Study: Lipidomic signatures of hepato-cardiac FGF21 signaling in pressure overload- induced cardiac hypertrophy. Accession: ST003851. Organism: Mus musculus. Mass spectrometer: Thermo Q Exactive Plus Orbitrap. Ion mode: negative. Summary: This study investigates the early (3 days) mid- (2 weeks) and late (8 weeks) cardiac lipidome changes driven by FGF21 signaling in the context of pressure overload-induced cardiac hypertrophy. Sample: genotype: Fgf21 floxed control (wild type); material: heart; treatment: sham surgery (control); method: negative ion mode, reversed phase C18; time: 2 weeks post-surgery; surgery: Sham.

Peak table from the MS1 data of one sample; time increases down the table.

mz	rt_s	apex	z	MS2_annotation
180.972	33	7.1e5	-
159.974	35	1.5e6	-
156.980	35	6.1e5	-
158.977	37	3.2e7	1
272.959	37	1.5e7	1
173.029	37	1.0e6	1
171.065	37	3.9e5	-
171.946	37	3.7e5	-
160.934	39	1.1e6	-
386.940	39	1.1e6	-
307.908	39	9.3e5	-
289.949	39	6.0e5	1
242.906	39	4.5e5	-
173.925	39	3.9e5	-
215.845	42	4.0e5	-
309.171	44	5.4e5	1
297.153	44	4.3e5	1
293.176	45	2.2e7	1
158.975	45	4.4e6	-
236.105	45	3.1e6	1
431.184	45	2.6e6	1
393.102	45	2.4e6	1
221.154	45	1.6e6	1
220.146	45	4.1e5	1
239.067	45	3.6e5	1
239.129	46	2.7e6	1
207.138	46	2.3e6	1
159.978	46	1.4e6	-
195.138	46	1.1e6	1
193.926	46	3.9e5	-
200.858	48	8.7e6	-
201.858	48	1.9e6	1
259.901	48	6.7e5	1
421.227	48	3.9e5	1
198.864	48	8.8e5	-
258.901	49	3.0e6	1
311.169	49	1.4e6	1
199.850	49	7.7e5	1
666.061	50	4.4e6	1
202.856	50	5.1e5	-
251.202	51	8.4e5	1
215.845	51	4.5e5	-
440.302	51	4.4e5	1
484.328	52	2.2e6	1
295.228	53	1.7e6	1
325.185	55	1.3e6	1	C18H29O3S-
193.926	55	4.1e5	-
612.331	56	1.2e7	1	LPC 22:6, C30H50NO7P [M+HCOO]-
508.268	58	1.5e6	1
186.103	58	4.7e5	-
227.201	58	4.7e5	1
524.279	59	9.7e6	1	LPE 22:6, C27H44NO7P [M-H]-
538.316	59	5.6e5	-
588.331	59	3.2e6	1	LPC 20:4, C28H50NO7P [M+HCOO]-
271.228	59	8.8e5	1
460.329	59	7.7e5	1	C24H46NO7-
552.274	60	6.7e5	1
253.217	60	4.8e5	1
159.974	60	4.5e5	-
500.279	61	8.2e5	1
193.926	61	4.8e5	-
614.347	61	4.7e5	1
564.331	63	2.1e7	1	LPC 18:2, C26H50NO7P [M+HCOO]-
297.244	63	9.3e5	1
339.201	63	8.1e5	1
186.103	63	5.3e5	-
342.856	63	5.0e5	-
486.344	64	1.0e6	1
422.328	64	5.2e5	1
476.279	64	1.1e6	1	LPE 18:2, C23H44NO7P [M-H]-
279.233	65	2.4e6	1
468.333	65	2.3e6	1
590.347	68	7.4e5	1	LPC 20:3, C28H52NO7P [M+HCOO]-
199.850	70	6.7e5	1
200.858	70	5.6e6	-
464.279	70	3.3e6	1	LPE 17:1, C22H44NO7P [M-H]-
258.901	70	1.9e6	1
201.858	70	1.2e6	1
198.864	70	5.2e5	-
259.901	70	3.9e5	-
193.926	73	4.2e5	-
174.955	74	1.1e6	-
473.283	74	8.3e5	1
193.926	75	5.5e5	-
540.331	76	7.6e7	1
480.310	76	1.4e6	1
1035.664	76	1.2e6	1
689.260	76	5.2e5	1
654.309	76	4.5e5	1
688.262	76	4.4e5	-
480.300	76	3.6e5	1
444.334	76	1.2e6	1
255.233	78	1.4e6	1
186.103	78	4.9e5	-
566.347	79	4.8e6	1	LPC 18:1, C26H52NO7P [M+HCOO]-
452.279	80	2.7e6	1	LPE 16:0, C21H44NO7P [M-H]-
470.349	80	1.3e6	1	C26H48NO6-
281.249	81	1.1e6	1
159.974	81	3.8e5	-
478.294	84	5.8e5	1	LPE 18:1, C23H46NO7P [M-H]-
526.352	89	3.7e5	1
554.347	90	1.3e6	1
436.284	91	7.9e5	1
259.901	98	4.8e5	-
259.901	100	4.9e5	-
258.901	101	2.4e6	-
199.850	101	7.2e5	1
200.858	103	6.5e6	-
201.858	103	1.5e6	-
198.864	103	7.4e5	-
202.856	103	3.6e5	-
568.362	107	4.8e7	1	LPC 18:0, C26H54NO7P [M+HCOO]-
159.974	107	4.2e5	-
716.293	107	3.9e5	-
508.341	108	7.8e5	1	C25H51NO7P-
1091.727	109	5.8e5	1
717.292	109	4.4e5	1
193.926	111	4.9e5	-
480.310	114	4.4e6	1
327.234	114	5.1e5	1
427.159	115	1.1e6	1
199.850	116	5.9e5	-
158.974	121	5.2e6	-
159.974	121	6.1e5	1
258.901	122	2.5e6	-
403.159	125	4.0e5	1
582.379	131	7.9e5	1	LPC 19:0, C27H56NO7P [M+HCOO]-
464.315	133	7.0e5	1
379.159	136	1.3e6	1
465.305	156	9.0e5	1
199.850	159	7.5e5	1
596.394	159	1.4e6	1	LPC 20:0, C28H58NO7P [M+HCOO]-
441.204	166	4.5e5	-
355.159	173	9.5e5	1
256.906	177	4.2e5	-
258.901	178	4.6e6	-
259.901	178	1.1e6	1
457.227	180	5.7e6	1
341.858	180	4.9e5	-
158.974	180	1.4e7	1
381.175	180	1.8e6	1
159.974	180	1.7e6	1
156.980	180	7.2e5	-
342.856	180	7.1e5	-
723.596	180	6.5e5	1
557.152	180	4.2e5	1
200.858	182	1.2e7	-
201.858	182	2.7e6	-
198.864	182	1.3e6	-
202.856	182	6.6e5	-
624.425	214	4.1e5	1
865.504	216	3.6e6	1
407.248	218	3.3e6	1
841.504	227	5.1e5	1	C48H75O10P [M-H]-
383.191	231	1.2e6	1
867.520	231	6.7e5	1
817.504	234	4.0e6	1	PG 40:8, C46H75O10P [M-H]-
870.530	235	4.7e5	1	PC 40:10, C48H76NO8P [M+HCOO]-
199.850	242	7.4e5	-
769.504	255	1.2e6	1	PG 36:4, C42H75O10P [M-H]-
258.901	257	2.3e6	-
880.515	257	4.2e5	-
846.530	258	5.8e5	1	PC 38:8, C46H76NO8P [M+HCOO]-
401.881	258	3.8e5	-
896.546	259	1.1e6	1	PC 42:11, C50H78NO8P [M+HCOO]-
881.520	268	5.9e5	1	PI 38:6, C47H79O13P [M-H]-
872.546	271	5.8e6	1	PC 40:9, C48H78NO8P [M+HCOO]-
808.494	274	7.1e5	1	PE 42:11, C47H72NO8P [M-H]-
857.520	276	1.2e6	1	PI 36:4, C45H79O13P [M-H]-
819.520	279	1.0e6	1	PG 40:7, C46H77O10P [M-H]-
215.845	283	4.4e5	-
798.530	286	5.1e5	1
922.562	286	5.2e6	1	C52H80NO8P [M+HCOO]-
784.494	287	8.0e6	1	PE 40:9, C45H72NO8P [M-H]-
844.514	287	9.0e5	1
848.546	290	2.9e6	1
898.562	290	4.8e5	1	PC 42:10, C50H80NO8P [M+HCOO]-
719.536	291	5.1e5	1	SM 32:1;O2, C37H75N2O6P [M+HCOO]-
258.901	291	1.4e6	-
822.531	295	6.6e6	1	PC 36:6, C44H76NO8P [M+HCOO]-
881.520	297	3.5e6	1	PI 38:6, C47H79O13P [M-H]-
824.546	301	6.6e6	1
769.503	301	5.8e5	1	PG 36:4, C42H75O10P [M-H]-
745.551	303	2.6e6	1	SM 34:2;O2, C39H77N2O6P [M+HCOO]-
834.509	304	1.9e6	1	PE 44:12, C49H74NO8P [M-H]-
898.562	305	3.4e6	1	PC 42:10, C50H80NO8P [M+HCOO]-
907.536	305	6.4e5	1
342.856	305	5.0e5	-
760.493	309	9.3e5	1	PE 38:7, C43H72NO8P [M-H]-
810.509	309	6.8e5	1	C47H74NO8P [M-H]-
771.519	309	6.1e5	1
186.103	309	5.6e5	-
848.546	310	9.9e6	1	PC 38:7, C46H78NO8P [M+HCOO]-
924.578	313	1.8e6	1	PC 44:11, C52H82NO8P [M+HCOO]-
908.583	314	4.1e5	1
734.478	315	1.3e6	1	PE 36:6, C41H70NO8P [M-H]-
798.530	315	5.9e5	1	PC 34:4, C42H76NO8P [M+HCOO]-
857.519	317	4.0e6	1
793.503	321	1.1e6	1	PG 38:6, C44H75O10P [M-H]-
1023.491	321	4.7e5	-
736.493	321	4.4e5	1	PE 36:5, C41H72NO8P [M-H]-
815.541	321	4.4e5	1
768.498	322	1.2e6	1
874.561	322	1.1e8	1
828.519	322	3.9e5	-
814.539	323	7.9e5	-	C47H77NO8P-
760.493	325	7.5e6	1	PE 38:7, C43H72NO8P [M-H]-
810.509	325	1.8e6	1	PE 42:10, C47H74NO8P [M-H]-
883.534	327	2.7e6	1	PI 38:5, C47H81O13P [M-H]-
833.520	328	2.6e6	1	PI 34:2, C43H79O13P [M-H]-
774.530	329	1.6e6	1	PC 32:2, C40H76NO8P [M+HCOO]-
835.526	330	3.6e5	-
848.546	331	1.9e6	1	PC 38:7, C46H78NO8P [M+HCOO]-
836.525	333	5.6e5	1
733.551	334	1.3e6	1	SM 33:1;O2, C38H77N2O6P [M+HCOO]-
200.858	337	7.8e5	-
836.546	338	8.1e6	1	PC 37:6, C45H78NO8P [M+HCOO]-
859.535	340	3.1e6	1
935.438	341	1.0e6	-
820.514	342	3.8e6	1
934.440	342	3.8e5	-
769.503	343	5.1e5	1	PG 36:4, C42H75O10P [M-H]-
920.440	345	3.6e5	1
786.509	345	9.5e7	1
886.434	347	5.5e6	1
900.577	347	1.4e6	1	PC 42:9, C50H82NO8P [M+HCOO]-
850.561	347	1.3e7	1	PC 38:6, C46H80NO8P [M+HCOO]-
824.546	348	4.9e6	1
883.535	350	8.8e5	1	PI 38:5, C47H81O13P [M-H]-
936.440	350	5.7e5	-
736.493	350	7.3e5	1	PE 36:5, C41H72NO8P [M-H]-
846.530	352	1.9e6	1	C47H77NO10P-
876.577	353	5.9e6	1
760.493	353	1.1e6	1	C43H72NO8P [M-H]-
763.561	353	5.6e5	1
862.561	354	2.5e6	1
718.483	356	9.5e5	1	C41H70NO7P [M-H]-
800.545	357	2.8e6	1	PC 34:3, C42H78NO8P [M+HCOO]-
845.428	357	4.0e5	1
745.504	358	1.4e7	1
858.566	362	1.6e6	1
826.562	362	3.4e7	1
748.493	362	1.2e6	1
812.546	363	7.9e5	1
975.491	364	3.7e5	1
871.535	366	7.2e5	1	PI 37:4, C46H81O13P [M-H]-
712.493	366	4.6e5	1	PE 34:3, C39H72NO8P [M-H]-
744.499	368	7.2e5	-
174.955	368	3.6e5	-
762.509	371	6.4e6	1
812.525	371	3.1e6	1	PE 42:9, C47H76NO8P [M-H]-
736.494	372	1.5e6	1	PE 36:5, C41H72NO8P [M-H]-
860.583	374	4.1e5	1
212.910	376	5.0e5	-
342.856	376	4.5e5	-
200.858	377	2.3e6	-
258.901	377	8.4e5	-
201.858	377	5.2e5	-
789.549	378	4.4e5	1
888.451	379	1.6e6	1
937.454	379	1.4e6	1
874.434	379	7.2e5	1
923.439	379	5.8e5	1
838.561	379	4.6e5	1	PC 37:5, C45H80NO8P [M+HCOO]-
862.435	379	4.1e5	1
788.525	381	1.9e7	1	PE 40:7, C45H76NO8P [M-H]-
158.974	381	9.5e6	1
774.509	381	7.7e6	1	PE 39:7, C44H74NO8P [M-H]-
485.273	381	3.3e6	1
745.503	381	2.9e6	1	PG 34:2, C40H75O10P [M-H]-
772.523	381	2.4e6	1
786.509	381	1.9e6	1	PE 40:8, C45H74NO8P [M-H]-
822.531	381	1.4e6	1
733.503	381	1.2e6	1	PG 33:1, C39H75O10P [M-H]-
159.974	381	1.1e6	1
847.535	381	6.5e5	1	PI 35:2, C44H81O13P [M-H]-
156.980	381	3.9e5	-
530.271	381	3.8e5	-
804.519	382	8.8e6	1
514.276	382	3.2e6	1
744.498	382	1.6e6	-
802.540	382	6.0e5	1
964.538	382	5.0e5	1
747.567	383	9.3e6	1
904.513	387	3.6e5	-
850.561	388	2.9e8	1	PC 38:6, C46H80NO8P [M+HCOO]-
790.540	388	1.9e6	1
840.534	388	5.2e5	1
791.524	388	3.6e5	-
738.509	389	1.0e7	1
770.514	391	3.9e7	1
871.442	391	4.1e5	1
909.551	393	8.7e6	1
870.439	393	7.3e5	-
750.530	394	2.0e6	1	PC 30:0, C38H76NO8P [M+HCOO]-
999.491	395	3.7e5	1
830.536	395	1.5e6	1
919.443	395	3.6e5	1
876.577	399	2.7e7	1	PC 40:7, C48H82NO8P [M+HCOO]-
744.498	400	7.2e5	-
814.562	400	4.5e5	-	PC 35:3, C43H80NO8P [M+HCOO]-
773.583	404	1.8e6	1	SM 36:2;O2, C41H81N2O6P [M+HCOO]-
186.103	405	4.9e5	-
200.858	408	5.1e5	-
937.454	409	5.8e5	1
934.456	410	1.4e6	1
810.567	410	4.8e5	1
834.530	411	4.4e7	1	PS 40:6, C46H78NO10P [M-H]-
892.536	411	5.1e6	1
776.546	411	2.8e6	1
732.499	411	9.4e5	1
759.520	412	5.4e5	1	PG 35:2, C41H77O10P [M-H]-
231.931	413	4.6e5	-
911.438	413	4.0e5	1
159.974	415	5.0e5	-
862.434	417	6.1e6	1
766.539	417	5.6e5	1
826.562	418	6.6e7	1
902.592	418	7.1e5	1	PC 42:8, C50H84NO8P [M+HCOO]-
762.509	421	2.0e8	1
885.551	422	1.4e8	1
985.476	422	1.1e6	1
821.535	423	2.2e6	1
758.514	426	4.9e5	-
852.577	427	3.4e7	1	PC 38:5, C46H82NO8P [M+HCOO]-
911.567	427	5.8e6	1
746.514	427	1.0e6	-
720.498	428	2.3e6	1	C41H72NO7P [M-H]-
749.582	429	1.2e6	1	SM 34:0;O2, C39H81N2O6P [M+HCOO]-
864.577	430	1.3e6	1	PC 39:6, C47H82NO8P [M+HCOO]-
937.454	430	4.0e5	1
888.450	432	5.0e6	1
790.531	432	2.2e7	-
773.533	432	4.2e5	1
788.525	434	1.5e8	1	PE 40:7, C45H76NO8P [M-H]-
791.534	434	3.8e6	1
772.530	434	8.1e5	-
847.444	436	1.5e6	-
834.566	436	3.3e7	1
861.551	436	2.0e7	1	PI 36:2, C45H83O13P [M-H]-
802.562	438	9.6e7	1
747.520	438	7.3e7	1	PG 34:1, C40H77O10P [M-H]-
848.447	438	8.4e5	-
878.593	438	1.4e6	1
742.541	438	8.1e5	1
810.530	442	2.3e6	1
752.550	442	6.3e5	1
722.514	446	1.4e6	-
159.974	446	4.4e5	-
761.582	448	1.0e6	1
723.518	448	6.2e5	1
836.546	449	1.4e6	1	C46H80NO10P [M-H]-
864.577	449	9.4e6	1	PC 39:6, C47H82NO8P [M+HCOO]-
860.582	449	4.2e6	1	C49H83NO9P-
828.578	451	2.7e7	1
814.541	451	2.5e6	1
848.546	452	8.3e6	1
738.510	453	1.9e7	1
838.434	453	6.0e5	1
887.438	453	4.2e5	-
797.535	455	6.7e5	1	PG 38:4, C44H79O10P [M-H]-
764.544	458	1.2e6	1
836.582	460	1.7e7	1
786.530	461	1.4e6	1	PS 36:2, C42H78NO10P [M-H]-
913.454	465	6.1e5	1
764.525	466	2.4e7	1	PE 38:5, C43H76NO8P [M-H]-
776.525	466	2.0e6	1
878.593	467	1.3e6	1	PC 40:6, C48H84NO8P [M+HCOO]-
864.450	469	9.3e5	1
852.577	470	5.8e6	-	PC 38:5, C46H82NO8P [M+HCOO]-
862.598	470	1.8e6	1	C48H84NO7P [M+HCOO]-
854.589	470	9.8e5	-
787.598	470	3.6e5	1
853.580	472	3.0e6	-
714.509	472	1.2e7	1	PE 34:2, C39H74NO8P [M-H]-
814.434	472	9.0e5	1
810.566	473	4.3e6	1	C44H80NO7P [M+HCOO]-
790.540	473	2.8e6	1	PE 40:6, C45H78NO8P [M-H]-
888.570	474	4.1e6	1
158.974	475	4.3e6	-
159.974	475	5.4e5	-
887.566	476	8.1e6	-	PI 38:3, C47H85O13P [M-H]-
790.561	476	5.9e5	-
1462.028	477	6.6e5	1
849.447	478	7.4e5	1
746.514	479	2.3e8	1
1494.033	479	4.0e6	1
895.443	479	7.3e5	-
846.439	479	1.8e7	1
844.444	479	8.5e5	1
896.445	481	4.3e5	1
200.858	482	6.8e5	-
776.524	487	1.8e7	1
876.450	487	1.2e6	1
840.577	487	1.9e6	1
855.596	487	5.0e5	-
740.525	488	9.5e6	1	PE 36:3, C41H76NO8P [M-H]-
824.546	488	1.4e6	1
840.450	488	7.2e5	1
899.567	489	1.1e6	1	PI 39:4, C48H85O13P [M-H]-
